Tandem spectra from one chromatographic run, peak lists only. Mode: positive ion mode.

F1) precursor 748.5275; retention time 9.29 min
748.5254 → 100
688.5126 → 45
184.0736 → 19
689.5172 → 15
690.5063 → 12
666.5443 → 12
637.4266 → 11
506.3369 → 10
636.4026 → 9
667.5322 → 9
607.5613 → 8
316.1299 → 8
228.0939 → 7
605.5549 → 7
442.2838 → 7
666.5099 → 7
265.2518 → 7
267.2664 → 7
604.5290 → 6
219.1706 → 6
167.9872 → 6
341.1898 → 6
554.4368 → 5
555.4178 → 5
347.1191 → 5
330.1808 → 5
575.5151 → 5
167.0807 → 5

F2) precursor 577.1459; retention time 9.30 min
187.1138 → 100
410.1617 → 99
411.1694 → 43
243.1750 → 42
354.1068 → 35
215.1830 → 18
188.1142 → 17
165.9819 → 14
382.1759 → 13
261.1347 → 11
412.1628 → 9
201.1674 → 9
173.1305 → 9
356.1059 → 7
159.1203 → 6
229.1561 → 5
251.0488 → 5
244.1902 → 4
355.1153 → 4
173.0875 → 4
354.2043 → 4
355.1739 → 3
216.1792 → 3
370.1436 → 3
326.1068 → 3
202.1695 → 3
251.1514 → 3
396.1502 → 3

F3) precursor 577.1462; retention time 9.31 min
410.1602 → 100
187.1129 → 59
411.1703 → 32
354.0973 → 20
243.1747 → 18
215.1804 → 17
173.1325 → 14
577.1442 → 13
229.1616 → 11
382.1651 → 11
165.9830 → 9
412.1523 → 8
173.0925 → 8
261.1331 → 7
188.1210 → 7
245.1814 → 7
517.3289 → 7
251.0218 → 7
251.0611 → 6
466.3192 → 6
413.1679 → 6
202.1671 → 6
575.4109 → 6
539.3218 → 6
159.1270 → 6
230.1656 → 5
442.3128 → 5
252.1237 → 5

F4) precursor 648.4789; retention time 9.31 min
286.1450 → 100
322.1669 → 92
245.1181 → 85
378.2296 → 70
190.1227 → 58
304.1614 → 53
490.3381 → 46
646.2510 → 32
276.1627 → 31
434.2928 → 27
188.1068 → 27
304.1282 → 22
379.2322 → 21
193.0550 → 21
191.1247 → 20
287.1394 → 19
237.1436 → 19
135.0820 → 19
648.4822 → 18
350.1626 → 18
351.1515 → 17
462.2872 → 16
287.1674 → 15
202.0888 → 15
177.0885 → 14
406.2211 → 14
254.1336 → 14
388.2878 → 14

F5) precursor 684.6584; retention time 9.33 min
282.2773 → 100
666.6422 → 97
667.6406 → 32
300.2838 → 30
264.2700 → 24
648.6257 → 23
283.2916 → 21
265.2513 → 20
270.2773 → 18
223.0674 → 18
583.2969 → 18
261.1731 → 17
649.6387 → 17
235.1325 → 16
426.3035 → 16
299.0774 → 15
666.9637 → 15
114.0844 → 14
190.9084 → 13
252.2632 → 13
583.3304 → 13
121.0986 → 13
265.2749 → 13
281.0590 → 13
514.1757 → 13
126.0405 → 12
175.1533 → 12
309.1410 → 12

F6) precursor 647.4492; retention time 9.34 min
211.0622 → 100
190.1242 → 61
304.1591 → 53
535.3250 → 53
350.1588 → 46
322.1645 → 45
286.1461 → 44
149.0574 → 41
587.4286 → 38
229.0738 → 36
294.1319 → 33
378.2041 → 30
245.1158 → 30
188.1094 → 28
193.0493 → 25
537.3505 → 24
240.1447 → 21
191.1324 → 21
363.1792 → 21
536.3193 → 21
263.1299 → 19
406.2254 → 18
425.2515 → 17
295.1208 → 16
475.3110 → 16
212.0721 → 16
434.3007 → 16
423.2077 → 16

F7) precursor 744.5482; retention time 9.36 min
742.5195 → 100
632.4276 → 78
601.4994 → 78
195.0019 → 72
184.0532 → 68
601.5364 → 65
603.5366 → 58
184.0796 → 57
603.5665 → 55
572.3690 → 54
141.0201 → 52
607.5723 → 52
455.9673 → 48
604.5178 → 45
375.2158 → 45
684.4903 → 44
166.1667 → 43
741.1224 → 43
124.0062 → 42
138.1128 → 41
176.1565 → 41
164.0721 → 40
316.1551 → 40
701.5108 → 39
306.1456 → 39
95.0865 → 37
602.5102 → 37
304.1617 → 36

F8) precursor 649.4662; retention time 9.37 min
649.4629 → 100
647.4432 → 28
537.3450 → 19
213.0752 → 16
167.0701 → 10
535.3100 → 8
287.1472 → 8
589.4222 → 8
139.0819 → 7
537.3039 → 6
190.1203 → 6
538.3306 → 6
108.0187 → 6
425.2005 → 5
365.1881 → 5
190.1594 → 5
225.1802 → 5
477.3177 → 5
538.3729 → 5
149.0456 → 5
379.2361 → 4
276.1286 → 4
304.1450 → 4
170.9682 → 4
342.9948 → 4
169.0947 → 4
245.1263 → 4
249.1432 → 4

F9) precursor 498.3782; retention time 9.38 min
207.1168 → 100
137.0416 → 78
129.0650 → 58
208.1288 → 27
241.1158 → 18
163.0595 → 18
136.8802 → 17
130.1526 → 14
139.0115 → 11
223.1146 → 11
121.0620 → 10
221.1979 → 10
199.9705 → 10
495.5326 → 10
309.1680 → 10
177.0945 → 10
496.4691 → 9
107.0415 → 9
494.0249 → 9
210.1035 → 9
194.0537 → 8
130.0730 → 8
138.0414 → 8
409.7807 → 8
415.2300 → 7
364.8315 → 7
475.4025 → 6
333.2668 → 5

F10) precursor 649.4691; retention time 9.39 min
649.4671 → 100
647.4573 → 31
537.3407 → 23
213.0723 → 23
294.1223 → 16
425.2084 → 15
286.1393 → 14
535.3212 → 13
538.3420 → 9
647.3891 → 8
350.1726 → 8
217.1248 → 7
240.1351 → 7
211.0601 → 7
277.1851 → 7
598.4248 → 7
423.1808 → 6
589.4028 → 6
335.2413 → 6
185.0774 → 6
185.0934 → 6
335.2100 → 6
214.0764 → 5
246.1484 → 5
123.0813 → 5
168.1087 → 5
199.1119 → 5
276.1306 → 5

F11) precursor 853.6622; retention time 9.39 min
334.1628 → 100
352.1826 → 37
335.1708 → 33
175.1288 → 31
353.1707 → 26
332.1503 → 20
389.2058 → 20
465.2059 → 19
280.0271 → 18
464.3019 → 18
370.2000 → 16
316.1532 → 16
291.1214 → 15
313.1395 → 15
486.2889 → 15
298.1447 → 15
586.2530 → 14
314.3030 → 14
221.2353 → 14
522.3173 → 14
564.5012 → 14
306.1615 → 14
281.9770 → 13
279.1609 → 13
317.1244 → 13
808.9996 → 13
277.1264 → 12
353.1269 → 12

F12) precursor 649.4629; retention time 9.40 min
649.4720 → 100
647.4633 → 23
213.0766 → 18
537.3409 → 15
294.1346 → 14
477.3203 → 9
195.0646 → 9
535.3299 → 8
589.4423 → 7
538.3547 → 6
286.1437 → 5
423.2025 → 5
193.0564 → 4
590.4413 → 4
151.0440 → 4
222.1540 → 4
424.2259 → 4
177.0565 → 3
220.1384 → 3
609.4411 → 3
202.1227 → 3
166.9853 → 3
536.3192 → 3
177.0810 → 3
305.1670 → 3
589.4885 → 3
191.1388 → 3
267.1116 → 2

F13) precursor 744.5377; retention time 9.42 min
744.5461 → 100
742.5312 → 17
308.1493 → 16
684.5200 → 15
603.5300 → 11
184.0782 → 11
572.3775 → 9
632.4179 → 9
685.5250 → 7
601.5294 → 6
521.3123 → 5
305.1721 → 5
606.5537 → 5
683.5047 → 5
633.4109 → 5
306.1442 → 4
666.5234 → 4
290.1319 → 4
575.4033 → 4
742.4559 → 4
153.0548 → 4
161.0947 → 4
309.1615 → 4
605.5490 → 4
111.0417 → 4
264.1606 → 4
688.5117 → 4
390.1285 → 4

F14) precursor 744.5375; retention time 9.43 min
744.5396 → 100
742.5201 → 24
684.5270 → 19
308.1513 → 18
632.4194 → 16
572.3984 → 14
573.4030 → 12
685.5258 → 11
603.5316 → 9
184.0750 → 8
216.1372 → 7
633.4301 → 7
460.2601 → 6
290.1423 → 6
280.1579 → 6
262.1459 → 5
305.1779 → 5
263.1402 → 5
601.5109 → 5
630.3972 → 5
461.2652 → 4
264.1610 → 4
605.5124 → 4
306.1744 → 4
389.2086 → 4
251.0891 → 4
308.1924 → 4
571.4342 → 4

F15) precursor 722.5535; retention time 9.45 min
308.1492 → 100
262.1433 → 39
309.1505 → 36
290.1346 → 35
244.1324 → 34
306.1339 → 16
216.1485 → 11
234.1556 → 11
281.1619 → 11
188.1360 → 10
250.1368 → 9
720.5491 → 9
310.1569 → 9
217.1440 → 8
272.1245 → 8
161.0581 → 7
280.1214 → 7
232.1442 → 7
140.1023 → 7
162.9066 → 7
480.3615 → 7
143.0852 → 6
293.0954 → 6
165.1655 → 6
273.1159 → 6
382.2662 → 6
436.2762 → 6
242.1104 → 6

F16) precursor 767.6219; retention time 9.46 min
308.1465 → 100
184.0735 → 37
165.1684 → 18
163.0694 → 18
659.4678 → 17
125.0047 → 17
153.0875 → 16
338.1155 → 16
455.3219 → 15
230.1058 → 15
143.1165 → 15
463.1402 → 15
593.3766 → 15
395.1656 → 14
341.2916 → 14
275.0854 → 14
353.2200 → 14
492.2879 → 14
244.1353 → 13
549.2012 → 13
139.0802 → 13
157.1101 → 13
233.1622 → 13
764.5112 → 13
450.2614 → 13
635.4195 → 12
199.1350 → 12
569.8485 → 12

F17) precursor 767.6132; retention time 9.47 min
308.1447 → 100
184.0761 → 33
262.1405 → 30
326.1678 → 25
157.1214 → 25
764.4562 → 24
706.6024 → 24
228.0815 → 24
707.5997 → 23
513.2690 → 19
251.0964 → 19
309.1781 → 19
120.9666 → 18
601.5086 → 18
512.3351 → 18
247.0842 → 18
312.2049 → 17
249.0739 → 17
142.9539 → 17
290.1518 → 16
247.2121 → 16
725.5241 → 16
422.2612 → 16
701.4867 → 16
568.1312 → 16
479.6572 → 15
154.0795 → 15
262.1119 → 15

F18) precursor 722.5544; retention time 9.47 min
308.1545 → 100
251.0916 → 46
290.1486 → 38
244.1376 → 35
262.1472 → 28
234.1461 → 24
309.1517 → 22
216.1375 → 22
218.1572 → 19
288.1194 → 19
280.1501 → 16
235.1374 → 13
219.1478 → 13
121.1030 → 13
273.1245 → 12
719.4506 → 10
218.1190 → 10
111.0840 → 10
217.1757 → 9
306.1359 → 9
463.3608 → 9
143.0838 → 9
345.1688 → 9
685.4020 → 9
113.1337 → 9
266.1520 → 9
268.0618 → 9
327.1591 → 9

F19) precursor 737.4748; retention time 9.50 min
737.4736 → 100
308.1655 → 9
309.1612 → 8
575.4593 → 8
575.4148 → 7
308.1425 → 6
251.1376 → 5
599.5034 → 5
735.4336 → 4
175.1409 → 4
735.5032 → 4
734.4094 → 4
173.1569 → 4
576.4362 → 3
173.1226 → 3
293.1863 → 3
382.2365 → 3
574.4671 → 3
309.1283 → 3
391.2386 → 3
569.2865 → 3
262.1532 → 3
597.4835 → 3
312.9089 → 3
497.2854 → 3
306.1022 → 3
343.2288 → 3
345.2233 → 3

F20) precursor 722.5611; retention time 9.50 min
308.1471 → 100
290.1349 → 50
262.1364 → 37
234.1247 → 24
248.1324 → 21
216.1315 → 21
306.1362 → 19
288.1066 → 19
278.1327 → 18
159.0801 → 18
235.1273 → 17
218.1470 → 16
280.1550 → 16
107.0753 → 15
244.1221 → 14
233.0790 → 13
309.1575 → 12
720.5147 → 12
234.1578 → 11
124.1126 → 11
115.0469 → 10
251.0764 → 10
173.0572 → 10
564.3860 → 10
267.1414 → 10
263.1335 → 10
174.1271 → 9
217.1172 → 9

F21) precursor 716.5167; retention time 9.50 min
173.1351 → 100
327.2346 → 40
575.5226 → 37
95.0869 → 30
576.5346 → 27
246.1817 → 25
328.2278 → 16
255.2090 → 16
306.1448 → 15
107.0891 → 15
241.2006 → 14
345.1710 → 13
317.1841 → 13
214.1355 → 12
283.0504 → 11
255.1840 → 11
292.2642 → 10
302.1127 → 10
288.1105 → 10
593.3866 → 10
328.2574 → 10
96.0224 → 10
600.4842 → 9
190.1280 → 9
264.1266 → 9
626.0998 → 9
272.1919 → 9
561.5681 → 9

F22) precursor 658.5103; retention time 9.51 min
658.5019 → 100
656.4860 → 42
546.3766 → 24
544.3658 → 20
434.2492 → 12
547.3759 → 12
432.2455 → 7
548.3774 → 7
225.0737 → 5
545.3660 → 5
520.9251 → 5
185.1332 → 5
416.2471 → 5
173.0824 → 5
433.2299 → 4
415.2162 → 4
432.1684 → 4
277.1394 → 4
299.1417 → 4
309.0941 → 4
215.0480 → 4
214.2173 → 4
297.2495 → 4
176.1218 → 4
414.2171 → 4
563.4828 → 4
354.2073 → 3
265.1380 → 3

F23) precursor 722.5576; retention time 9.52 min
308.1464 → 100
262.1464 → 35
234.1441 → 26
263.1476 → 22
290.1404 → 22
245.1463 → 19
452.3532 → 16
165.1192 → 14
218.1569 → 13
309.1545 → 13
189.1326 → 13
288.1344 → 13
225.0790 → 12
234.0587 → 12
263.1237 → 11
310.1841 → 11
262.1153 → 11
244.1356 → 11
280.1791 → 11
113.0757 → 11
346.2155 → 11
439.2082 → 11
347.1558 → 10
642.4263 → 10
219.1592 → 10
252.1544 → 10
227.1574 → 10
279.1188 → 9

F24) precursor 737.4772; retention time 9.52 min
575.4408 → 100
308.1528 → 61
345.1916 → 34
391.2882 → 31
735.4865 → 31
193.1572 → 24
172.0597 → 24
297.1582 → 24
576.4363 → 21
600.5176 → 20
218.1364 → 20
575.4957 → 20
575.5417 → 19
183.1181 → 18
251.1646 → 17
245.2230 → 17
101.0720 → 16
539.4116 → 16
381.2388 → 16
450.3066 → 16
205.1298 → 15
194.1643 → 15
234.1535 → 14
244.1267 → 14
338.2330 → 14
337.2820 → 14
689.0067 → 14
698.3945 → 14

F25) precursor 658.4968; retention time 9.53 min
658.4969 → 100
656.4791 → 42
546.3771 → 15
544.3538 → 14
432.2394 → 10
434.2483 → 7
547.3826 → 7
545.3430 → 4
322.1284 → 4
388.2458 → 4
432.1838 → 4
545.3934 → 4
377.3228 → 3
414.2289 → 3
435.2798 → 3
320.1102 → 3
416.2263 → 3
370.2308 → 3
434.2956 → 3
390.2690 → 2
219.1139 → 2
317.2131 → 2
616.5278 → 2
433.2730 → 2
282.2160 → 2
276.1336 → 2
115.0849 → 2
206.1594 → 2

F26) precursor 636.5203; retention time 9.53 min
264.1265 → 100
262.1120 → 70
192.1386 → 42
220.0964 → 29
163.1119 → 22
190.1272 → 18
236.1256 → 15
263.1111 → 14
280.1256 → 13
150.0896 → 13
218.1183 → 12
190.0910 → 11
265.1379 → 9
216.1078 → 9
193.1427 → 8
191.1177 → 8
206.1202 → 7
165.1171 → 7
175.0679 → 7
173.0952 → 6
109.0997 → 6
219.1114 → 6
266.1356 → 6
575.4218 → 6
135.1010 → 6
135.0404 → 6
208.1302 → 6
252.1062 → 6

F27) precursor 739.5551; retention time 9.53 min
737.4867 → 100
739.5618 → 80
575.4432 → 69
599.5122 → 48
308.1494 → 46
576.4218 → 45
175.1513 → 37
164.0085 → 33
600.5091 → 31
499.8185 → 23
576.4578 → 21
577.4496 → 20
216.1359 → 19
391.2761 → 19
221.1214 → 18
735.4417 → 18
188.0665 → 18
262.1550 → 18
601.4719 → 18
242.1246 → 17
621.4413 → 17
269.1532 → 17
345.1975 → 17
682.5925 → 17
243.1044 → 16
606.4136 → 16
411.1904 → 16
329.1847 → 15

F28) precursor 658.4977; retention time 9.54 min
658.5024 → 100
656.4849 → 20
546.3760 → 16
544.3678 → 11
547.3901 → 8
545.3516 → 5
434.2500 → 4
432.2357 → 4
322.1273 → 4
548.3853 → 3
225.0698 → 3
545.3832 → 3
549.4313 → 2
435.2480 → 2
195.1684 → 2
433.2488 → 2
382.3200 → 2
259.2203 → 2
276.1219 → 1
502.4883 → 1
389.2427 → 1
328.2168 → 1
356.0788 → 1
391.2985 → 1
285.1068 → 1
406.2685 → 1
191.1465 → 1
234.1609 → 1

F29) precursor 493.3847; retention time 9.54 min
493.3797 → 100
381.2542 → 94
269.1319 → 43
382.2635 → 19
382.2988 → 15
363.7657 → 11
127.0670 → 10
223.1288 → 10
318.7874 → 10
416.2388 → 9
327.1273 → 9
318.8319 → 9
190.8607 → 8
335.8112 → 8
408.7672 → 7
446.4898 → 7
189.1400 → 7
253.1367 → 7
370.2485 → 7
336.7574 → 7
383.2695 → 7
325.2012 → 6
414.7733 → 6
415.2153 → 6
324.2506 → 6
269.0908 → 6
143.0845 → 6
109.0990 → 6

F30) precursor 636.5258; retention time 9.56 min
264.1236 → 100
236.1289 → 24
190.1189 → 20
192.1370 → 19
265.1266 → 18
218.1207 → 15
453.2180 → 13
246.1139 → 11
237.1297 → 11
163.1092 → 10
262.1130 → 9
238.1411 → 8
579.3585 → 7
220.1343 → 7
219.1199 → 6
254.1309 → 6
150.0998 → 6
191.1187 → 5
162.1466 → 5
165.1289 → 5
136.0790 → 4
190.0743 → 4
327.0717 → 4
209.0981 → 4
159.1258 → 4
164.1165 → 4
161.0659 → 4
210.1395 → 4

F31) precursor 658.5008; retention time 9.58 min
658.5065 → 100
546.3853 → 47
547.3934 → 10
656.4752 → 10
434.2473 → 8
416.2435 → 6
544.3799 → 4
549.4774 → 3
225.0637 → 3
207.0882 → 3
545.3898 → 3
222.1378 → 3
377.2202 → 3
545.3500 → 2
379.3072 → 2
377.1468 → 2
263.2257 → 2
191.1364 → 2
276.1313 → 2
151.1696 → 2
322.1457 → 2
544.3221 → 2
548.3690 → 2
488.3380 → 2
549.3575 → 2
217.0085 → 2
550.3452 → 2
578.4319 → 2

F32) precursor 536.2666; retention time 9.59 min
295.2083 → 100
369.2757 → 54
408.7750 → 42
369.2373 → 33
282.2698 → 32
296.2074 → 29
183.1211 → 29
131.0750 → 23
281.2868 → 22
168.0289 → 20
274.7918 → 20
318.7800 → 20
147.0962 → 19
290.7912 → 19
299.2997 → 19
278.1928 → 19
273.1411 → 18
381.7971 → 18
297.2185 → 17
171.1196 → 17
332.1536 → 17
167.0317 → 16
190.8893 → 16
453.7623 → 15
533.3786 → 15
229.0618 → 15
404.7839 → 15
231.2166 → 15

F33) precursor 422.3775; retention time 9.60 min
422.3715 → 100
336.2602 → 20
134.0920 → 17
148.1078 → 11
337.2653 → 8
352.2899 → 3
106.0563 → 3
350.2708 → 3
350.2380 → 3
351.2980 → 2
364.2952 → 2
148.1369 → 2
324.1617 → 2
238.1594 → 2
265.0212 → 2
250.1489 → 2
292.2643 → 2
351.3383 → 2
344.2020 → 2
136.1024 → 2
162.1119 → 2
220.8925 → 1
238.1882 → 1
321.2478 → 1
149.0100 → 1
315.7848 → 1
110.0368 → 1
183.0768 → 1

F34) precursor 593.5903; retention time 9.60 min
310.3118 → 100
309.3281 → 27
327.3327 → 12
311.3057 → 12
311.3184 → 11
115.0735 → 7
109.1010 → 6
178.0970 → 6
338.3065 → 6
389.2481 → 5
539.3267 → 5
255.1548 → 5
299.2876 → 5
106.0800 → 5
316.1775 → 5
409.4377 → 5
312.3198 → 5
335.2073 → 5
553.3157 → 5
286.9742 → 5
375.1860 → 5
547.3019 → 5
328.2096 → 4
453.2079 → 4
591.3979 → 4
283.1792 → 4
531.4367 → 4
432.0953 → 4

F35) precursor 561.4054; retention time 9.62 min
561.4039 → 100
449.2917 → 52
337.1721 → 28
559.3939 → 26
338.1802 → 24
393.2094 → 21
450.2892 → 16
135.1175 → 15
295.0077 → 15
281.1060 → 14
391.1885 → 14
545.4226 → 12
330.8289 → 11
390.1657 → 11
433.2679 → 11
493.9749 → 11
298.2354 → 11
385.2297 → 11
319.1491 → 10
516.2520 → 10
221.0762 → 10
478.2581 → 10
432.2599 → 10
487.3235 → 10
450.2072 → 9
451.2998 → 9
514.4374 → 7
543.5074 → 7

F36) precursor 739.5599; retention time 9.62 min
575.4282 → 100
576.4307 → 52
599.5133 → 47
600.5093 → 25
698.0850 → 21
737.4776 → 21
247.0415 → 16
499.3503 → 15
601.5112 → 15
125.0266 → 15
133.1047 → 15
267.1392 → 14
361.2140 → 14
123.1139 → 14
277.1128 → 13
518.2994 → 13
433.2250 → 13
463.2631 → 13
307.1440 → 13
117.9594 → 13
245.2374 → 13
736.1701 → 12
163.0986 → 11
647.5455 → 11
281.2170 → 11
194.1107 → 11
337.2740 → 11
185.0804 → 10

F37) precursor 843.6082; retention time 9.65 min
783.5771 → 100
217.1020 → 81
671.4841 → 81
379.3451 → 70
469.3790 → 70
537.3274 → 69
219.0288 → 67
258.0427 → 67
784.5602 → 63
840.6241 → 63
117.0898 → 60
224.0818 → 59
246.1121 → 59
509.2022 → 59
237.1077 → 58
505.3575 → 57
231.0972 → 56
301.2089 → 56
310.2760 → 56
418.2656 → 56
224.1445 → 54
343.1815 → 53
762.6008 → 53
783.5231 → 53
401.1270 → 50
688.5614 → 50
138.0539 → 48
291.0660 → 47

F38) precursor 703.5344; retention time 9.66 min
177.0874 → 100
265.1740 → 50
337.2347 → 33
193.1179 → 20
594.3935 → 13
353.2666 → 13
178.0823 → 12
497.3748 → 9
425.3222 → 8
426.3177 → 8
341.0045 → 7
338.2383 → 7
548.3973 → 6
701.5687 → 6
177.1903 → 6
550.3911 → 6
492.3330 → 6
290.2032 → 5
209.1405 → 5
192.1192 → 5
550.3611 → 5
266.1846 → 4
701.6296 → 4
237.1147 → 4
267.1767 → 4
414.9719 → 4
231.1663 → 4
349.1870 → 4

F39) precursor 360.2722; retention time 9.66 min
360.2697 → 100
319.1078 → 12
162.0285 → 11
204.0561 → 11
138.0998 → 10
290.0016 → 9
117.0595 → 9
185.0270 → 9
304.0921 → 8
151.0314 → 7
263.1861 → 3

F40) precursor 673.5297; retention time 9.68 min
177.0885 → 100
337.2325 → 42
193.1204 → 31
497.3876 → 19
265.1771 → 18
178.0887 → 8
425.3305 → 6
209.1591 → 5
338.2499 → 5
409.2753 → 5
497.3487 → 4
209.1215 → 4
353.2719 → 3
208.1673 → 3
161.0519 → 3
177.1517 → 3
173.1295 → 3
443.2736 → 3
491.3307 → 3
257.2320 → 3
476.2786 → 3
630.3809 → 3
265.0673 → 2
365.1857 → 2
670.5202 → 2
187.1395 → 2
360.3141 → 2
231.1227 → 2

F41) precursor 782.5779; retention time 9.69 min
184.0733 → 100
185.0741 → 15
121.0995 → 11
575.4252 → 8
229.1171 → 6
107.0845 → 6
303.1966 → 6
118.0908 → 6
207.9933 → 5
184.1208 → 5
131.0479 → 5
576.4197 → 5
267.0947 → 5
575.4836 → 5
293.0976 → 5
308.1543 → 5
502.3399 → 5
780.5842 → 5
207.1406 → 5
309.1524 → 4
311.1385 → 4
385.2600 → 4
780.4126 → 4
369.2564 → 4
767.5297 → 4
219.0907 → 4
310.1050 → 4
241.1887 → 4

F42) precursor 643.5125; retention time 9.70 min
177.0887 → 100
337.2328 → 46
193.1203 → 34
497.3763 → 20
178.0876 → 10
338.2529 → 9
194.1082 → 7
194.1248 → 7
498.3949 → 7
353.2672 → 6
217.1011 → 5
499.4045 → 5
209.1547 → 4
361.3459 → 4
249.1730 → 3
358.3156 → 3
179.0880 → 3
177.1669 → 3
221.1062 → 3
504.2676 → 3
205.1452 → 3
489.1289 → 3
483.3796 → 3
115.0893 → 3
499.5919 → 3
180.0855 → 3
180.1158 → 3
390.1720 → 2

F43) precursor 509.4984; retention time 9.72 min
282.2813 → 100
254.2492 → 51
137.0437 → 20
255.2487 → 15
283.2944 → 14
131.9752 → 14
129.0829 → 13
353.1486 → 12
157.0577 → 12
281.3024 → 11
179.0105 → 10
203.0760 → 10
207.1796 → 9
287.1835 → 9
174.0822 → 9
282.3222 → 9
157.1007 → 9
225.2342 → 9
229.0083 → 9
299.3131 → 8
372.1028 → 8
507.3452 → 8
253.2706 → 8
323.1731 → 7
338.1493 → 7
282.2368 → 6
310.3144 → 6
207.1185 → 5

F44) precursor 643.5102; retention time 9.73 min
177.0866 → 100
193.1168 → 57
337.2434 → 35
337.2166 → 31
338.2387 → 14
178.0931 → 11
497.3584 → 10
497.4048 → 10
353.2458 → 8
498.3814 → 7
498.3357 → 6
265.2012 → 5
209.1405 → 5
193.1770 → 5
194.1171 → 5
194.0626 → 5
265.1659 → 5
179.1066 → 5
206.0997 → 4
319.3390 → 4
337.1731 → 4
251.1858 → 4
480.3239 → 4
236.1682 → 4
139.0800 → 4
437.0202 → 4
443.2861 → 3
160.9836 → 3

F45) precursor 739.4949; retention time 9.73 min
599.5391 → 100
599.4636 → 97
256.0979 → 85
576.4636 → 78
289.2345 → 74
600.4666 → 70
701.4316 → 66
350.2251 → 60
164.0074 → 59
169.0096 → 59
111.0778 → 58
379.7523 → 58
369.1748 → 57
623.4017 → 57
737.4905 → 56
567.3275 → 55
511.2498 → 53
601.5014 → 53
197.0923 → 52
204.0285 → 50
737.4068 → 50
262.1513 → 50
511.3054 → 50
600.5170 → 48
576.4108 → 47
434.2077 → 46
135.1256 → 45
304.0961 → 43

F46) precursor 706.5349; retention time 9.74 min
594.4025 → 100
184.0850 → 64
500.0293 → 57
436.2592 → 57
316.1512 → 52
306.1068 → 50
595.3964 → 50
177.0881 → 49
581.6017 → 48
179.1429 → 47
128.0251 → 46
390.1783 → 43
290.2085 → 43
295.0988 → 42
153.1277 → 41
243.1184 → 41
344.1575 → 41
603.9897 → 41
202.9812 → 41
408.2032 → 40
239.2364 → 40
363.1737 → 40
218.1304 → 39
260.1127 → 39
291.2554 → 38
372.2638 → 38
168.0816 → 37
392.3080 → 37

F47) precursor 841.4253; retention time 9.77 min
563.2266 → 100
619.2864 → 53
564.2512 → 22
107.0454 → 20
675.3444 → 19
676.3695 → 14
565.2294 → 13
415.1766 → 13
294.0768 → 13
457.1853 → 13
149.0685 → 12
416.1817 → 12
310.0983 → 11
514.2625 → 11
317.0251 → 10
620.2740 → 10
219.1864 → 9
341.1804 → 9
171.0779 → 9
311.1160 → 9
711.2634 → 9
293.0986 → 9
267.1264 → 8
265.0910 → 8
349.1223 → 8
473.2469 → 7
566.1741 → 7
677.3792 → 7

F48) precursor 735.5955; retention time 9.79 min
391.2638 → 100
521.3921 → 38
735.5904 → 25
409.2682 → 24
539.3726 → 24
392.2614 → 22
651.5442 → 21
279.1447 → 20
279.1277 → 20
279.1078 → 17
393.2655 → 14
297.1437 → 14
652.5233 → 13
410.2760 → 11
540.4117 → 10
251.1369 → 10
163.1226 → 10
409.2196 → 9
570.3248 → 9
511.3573 → 9
164.1226 → 9
522.4107 → 8
731.7220 → 8
363.2779 → 8
297.1103 → 7
251.1944 → 7
732.4274 → 7
381.3792 → 7

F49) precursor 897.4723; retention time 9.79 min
675.3438 → 100
619.2894 → 80
563.1456 → 71
619.2534 → 66
163.1176 → 66
563.2197 → 65
675.3848 → 49
620.3029 → 48
564.2292 → 38
471.2325 → 33
415.1758 → 33
513.2478 → 30
565.2304 → 29
620.2372 → 29
149.0627 → 27
732.4147 → 27
676.3329 → 23
619.3514 → 19
711.2656 → 18
107.0540 → 17
566.2300 → 16
677.3044 → 15
675.2776 → 15
676.2780 → 15
621.2646 → 15
367.2108 → 14
564.1352 → 14
729.2693 → 14

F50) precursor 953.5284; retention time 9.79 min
563.2322 → 100
675.3620 → 89
731.4329 → 76
619.2998 → 71
732.4140 → 46
620.3049 → 32
163.1175 → 29
564.2239 → 23
149.0641 → 20
415.1718 → 19
527.3181 → 17
415.1909 → 17
471.2469 → 17
730.3414 → 14
865.6766 → 14
619.9728 → 14
676.3514 → 13
353.1590 → 13
473.2325 → 13
621.2950 → 12
620.3454 → 12
472.2115 → 11
493.9231 → 11
312.1513 → 11
416.1768 → 11
164.0735 → 11
513.4459 → 11
177.1240 → 10

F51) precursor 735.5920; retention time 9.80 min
391.2536 → 100
392.2607 → 31
521.3963 → 28
279.1425 → 25
409.2659 → 21
735.5867 → 20
363.2680 → 15
233.1221 → 13
493.4020 → 13
539.4186 → 12
391.1999 → 12
522.3943 → 10
651.5120 → 8
125.0001 → 7
298.1354 → 7
287.1491 → 7
651.5482 → 7
382.2870 → 7
121.0644 → 7
623.4677 → 6
164.1099 → 6
165.1183 → 6
540.4237 → 6
577.4579 → 6
336.2149 → 5
393.2596 → 5
184.0697 → 5
163.0921 → 5

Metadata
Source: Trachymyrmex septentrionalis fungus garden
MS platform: maXis
Run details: material: fungus garden; method: reverse phase C18, ESI positive, maXis Q-TOF; latitude and longitude as deposited: 33.08 N, 81.77 W; extract: dichloromethane-methanol 2:1
Study: IIN - Fungus-growing T. septentrionalis Gardens Extracts LC-MS/MS
Tags: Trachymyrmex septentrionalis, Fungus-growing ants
